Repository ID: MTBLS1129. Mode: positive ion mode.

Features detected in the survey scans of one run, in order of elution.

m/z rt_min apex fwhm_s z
255.010 0.04 4.1e3 2 -
220.169 0.06 4.4e3 3 -
257.979 0.07 7.1e3 3 -
272.936 0.09 4.7e3 2 -
255.010 0.11 3.7e3 3 -
231.904 0.12 5.5e3 2 -
216.086 0.13 3.4e3 4 -
236.995 0.15 4.3e3 4 -
272.936 0.15 5.6e3 3 -
301.074 0.16 3.1e3 9 -
255.010 0.18 3.9e3 2 -
218.974 0.18 4.5e3 8 -
272.933 0.19 5.3e3 2 -
325.916 0.19 3.2e3 10 -
279.096 0.19 6.1e3 3 -
202.012 0.22 4.2e3 13 -
218.148 0.24 1.5e4 4 -
218.974 0.25 4.4e3 2 -
307.907 0.25 3.9e3 4 -
255.010 0.25 3.7e3 3 -
279.092 0.25 6.4e3 3 -
272.933 0.26 5.7e3 2 -
126.989 0.26 4.5e3 12 -
261.898 0.27 3.3e3 13 -
255.942 0.27 9.9e3 8 -
129.977 0.27 3.7e3 2 -
203.222 0.29 8.5e3 2 1
146.164 0.29 1.5e4 2 1
129.137 0.29 1.1e4 2 -
112.110 0.30 1.0e4 2 -
187.054 0.30 2.1e4 2 1
257.975 0.30 1.6e4 3 -
239.966 0.30 1.2e4 2 -
171.100 0.30 1.2e4 2 2
168.565 0.30 6.1e3 2 -
186.034 0.30 5.5e3 2 -
369.682 0.30 4.8e3 2 -
216.950 0.30 4.5e3 2 -
256.954 0.30 3.8e3 2 -
82.012 0.31 2.1e4 2 -
163.107 0.31 1.5e4 2 -
146.029 0.31 1.1e4 2 -
161.089 0.31 1.1e4 2 -
198.940 0.31 1.0e4 2 1
124.040 0.31 7.9e3 2 -
125.036 0.31 5.8e3 2 -
323.092 0.31 5.7e3 1 -
73.530 0.31 5.2e3 1 -
262.007 0.31 5.1e3 2 -
177.570 0.31 3.3e3 2 -
83.013 0.31 3.0e3 1 -
129.100 0.31 1.8e4 1 -
299.040 0.31 1.7e4 1 -
320.218 0.31 1.0e4 1 -
333.125 0.31 7.6e3 1 -
275.206 0.31 6.4e3 1 -
347.138 0.32 1.6e4 1 -
325.157 0.32 1.6e4 1 -
373.043 0.32 8.7e3 1 -
378.091 0.32 3.6e3 1 -
189.159 0.33 2.0e4 2 -
571.238 0.33 1.7e4 2 -
389.020 0.33 1.5e4 1 1
404.995 0.33 1.5e4 1 -
473.144 0.33 1.1e4 2 -
531.018 0.33 9.4e3 1 -
385.103 0.33 6.0e3 1 -
479.005 0.33 2.2e4 1 -
510.949 0.33 2.2e4 1 -
122.921 0.33 2.2e4 1 -
275.036 0.33 1.9e4 1 -
291.012 0.33 1.9e4 1 -
400.075 0.33 1.8e4 1 -
419.120 0.33 1.5e4 1 -
196.045 0.34 1.7e4 1 -
180.072 0.34 9.4e3 2 -
212.849 0.34 8.8e3 2 -
150.012 0.34 9.7e3 1 -
307.927 0.34 4.6e3 2 -
198.873 0.34 3.2e3 1 -
164.928 0.35 1.5e4 2 -
201.931 0.35 5.1e3 2 -
189.133 0.35 1.9e4 1 -
263.012 0.35 1.4e4 2 -
93.043 0.35 1.0e4 2 -
112.085 0.35 8.9e3 2 -
151.045 0.35 7.9e3 2 -
152.030 0.35 7.4e3 2 -
192.024 0.35 7.2e3 2 -
307.161 0.35 6.9e3 1 -
170.092 0.35 6.7e3 2 -
155.041 0.35 6.6e3 2 -
262.905 0.35 5.7e3 3 -
300.860 0.35 4.9e3 3 -
206.054 0.35 4.8e3 1 -
83.059 0.35 4.8e3 2 -
260.869 0.35 4.6e3 2 -
124.084 0.35 4.3e3 2 -
420.822 0.35 4.2e3 1 -
399.146 0.35 4.2e3 1 -
182.091 0.35 3.6e3 2 -
708.815 0.35 3.0e3 1 -
104.344 0.36 2.1e4 1 -
398.839 0.36 1.6e4 3 -
169.984 0.36 1.5e4 1 -
425.878 0.36 1.5e4 1 -
305.918 0.36 1.3e4 1 -
201.085 0.36 1.1e4 1 -
414.813 0.36 1.1e4 3 -
441.853 0.36 1.0e4 2 -
304.158 0.36 9.4e3 1 -
289.943 0.36 8.6e3 1 -
561.815 0.36 8.2e3 1 -
382.866 0.36 8.1e3 2 -
185.958 0.36 7.8e3 2 -
278.877 0.36 7.2e3 2 -
95.058 0.36 5.6e3 2 -
290.145 0.36 5.4e3 1 -
321.890 0.36 5.1e3 1 -
315.152 0.36 4.6e3 2 -
577.785 0.36 4.1e3 2 -
529.862 0.36 3.8e3 1 -
550.747 0.36 3.8e3 3 -
502.825 0.36 3.2e3 2 -
102.053 0.36 1.6e4 1 -
113.068 0.36 1.1e4 2 -
166.051 0.36 1.0e4 2 -
149.025 0.36 8.8e3 2 -
261.147 0.36 8.8e3 2 -
314.113 0.36 8.6e3 1 -
246.090 0.36 6.7e3 2 -
654.730 0.36 4.9e3 3 -
539.823 0.36 4.8e3 2 -
389.067 0.36 4.7e3 2 -
268.985 0.36 4.2e3 2 -
320.973 0.36 4.2e3 2 -
419.861 0.36 4.1e3 1 -
312.025 0.36 3.7e3 2 -
282.037 0.36 3.7e3 1 -
295.101 0.36 3.2e3 2 -
381.962 0.37 1.6e4 2 -
283.985 0.37 1.0e4 6 -
129.063 0.37 7.9e3 1 -
298.138 0.37 7.7e3 2 -
375.222 0.37 6.6e3 3 -
313.114 0.37 5.4e3 2 -
403.945 0.37 5.0e3 2 -
382.079 0.37 3.5e3 2 -
648.715 0.37 3.4e3 2 -
345.107 0.37 3.3e3 2 -
249.039 0.37 3.1e3 2 -
132.345 0.37 2.2e4 1 -
584.165 0.37 8.3e3 2 -
730.239 0.37 7.2e3 2 1
485.067 0.37 6.0e3 2 -
417.200 0.37 5.5e3 2 1
528.759 0.37 4.2e3 3 -
294.855 0.37 4.0e3 3 -
430.783 0.37 3.9e3 2 -
632.746 0.37 3.8e3 3 -
381.082 0.38 2.0e4 2 -
568.186 0.38 1.6e4 2 1
348.069 0.38 1.4e4 2 -
146.115 0.38 1.1e4 1 -
157.059 0.38 1.1e4 1 -
370.056 0.38 7.9e3 1 -
512.785 0.38 7.9e3 3 -
349.973 0.38 7.3e3 2 -
354.077 0.38 6.8e3 2 -
297.141 0.38 6.3e3 2 -
496.811 0.38 4.4e3 3 -
376.849 0.38 3.7e3 3 -
102.089 0.38 1.5e4 1 -
251.993 0.38 1.4e4 2 -
138.053 0.38 1.0e4 3 -
70.063 0.38 9.9e3 2 -
406.133 0.38 9.7e3 2 1
371.954 0.38 8.2e3 2 -
422.108 0.38 7.9e3 2 1
392.824 0.38 5.1e3 3 -
387.926 0.38 4.6e3 2 -
391.193 0.38 3.1e3 3 -
128.068 0.39 1.9e4 2 -
360.224 0.39 1.2e4 2 -
266.114 0.39 9.5e3 2 -
304.162 0.39 9.3e3 2 -
284.123 0.39 8.5e3 2 -
413.242 0.39 8.0e3 2 -
314.086 0.39 7.2e3 2 -
329.194 0.39 4.7e3 2 -
359.059 0.39 3.6e3 3 -
229.118 0.40 2.0e4 1 -
361.186 0.40 1.7e4 2 1
150.077 0.40 1.4e4 2 -
194.047 0.40 1.4e4 2 -
329.048 0.40 1.2e4 2 -
146.025 0.40 1.1e4 1 -
201.031 0.40 1.1e4 2 -
341.046 0.40 9.9e3 2 -
186.074 0.40 9.0e3 2 -
